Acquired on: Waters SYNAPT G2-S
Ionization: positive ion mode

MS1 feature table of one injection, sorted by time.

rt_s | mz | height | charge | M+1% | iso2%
789 | 139.122 | 3.6e2 | - | - | -
789 | 343.173 | 3.4e2 | - | - | -
789 | 147.092 | 3.4e2 | - | - | -
789 | 135.093 | 3.4e2 | - | - | -
789 | 134.072 | 3.3e2 | - | - | -
789 | 171.064 | 2.8e2 | - | - | -
789 | 295.152 | 2.5e2 | - | - | -
789 | 199.097 | 2.5e2 | - | - | -
789 | 233.913 | 2.4e2 | - | - | -
789 | 439.150 | 2.1e2 | - | - | -
789 | 279.157 | 1.7e2 | - | - | -
792 | 144.983 | 1.7e3 | - | - | -
792 | 107.968 | 1.7e3 | - | - | -
792 | 243.942 | 1.7e3 | - | - | -
792 | 102.128 | 1.4e3 | - | - | -
792 | 257.136 | 1.4e3 | - | - | -
792 | 105.955 | 1.3e3 | - | - | -
792 | 360.244 | 1.2e3 | - | - | -
792 | 146.981 | 1.1e3 | - | - | -
792 | 123.941 | 6.3e2 | - | - | -
792 | 369.888 | 5.0e2 | - | - | -
792 | 342.866 | 5.0e2 | - | - | -
792 | 245.136 | 4.9e2 | - | - | -
792 | 373.219 | 4.1e2 | - | - | -
792 | 305.155 | 3.9e2 | - | - | -
792 | 206.895 | 3.8e2 | - | - | -
792 | 310.835 | 3.5e2 | - | - | -
792 | 263.162 | 3.5e2 | - | - | -
792 | 262.115 | 2.5e2 | - | - | -
792 | 342.270 | 1.7e2 | - | - | -
796 | 218.920 | 1.3e3 | - | - | -
796 | 110.072 | 1.1e3 | - | - | -
796 | 234.894 | 9.9e2 | - | - | -
796 | 379.916 | 8.9e2 | - | - | -
796 | 178.123 | 8.7e2 | - | - | -
796 | 410.855 | 8.4e2 | - | - | -
796 | 166.098 | 7.7e2 | - | - | -
796 | 259.916 | 7.5e2 | - | - | -
796 | 709.822 | 7.2e2 | - | - | -
796 | 412.854 | 6.8e2 | - | - | -
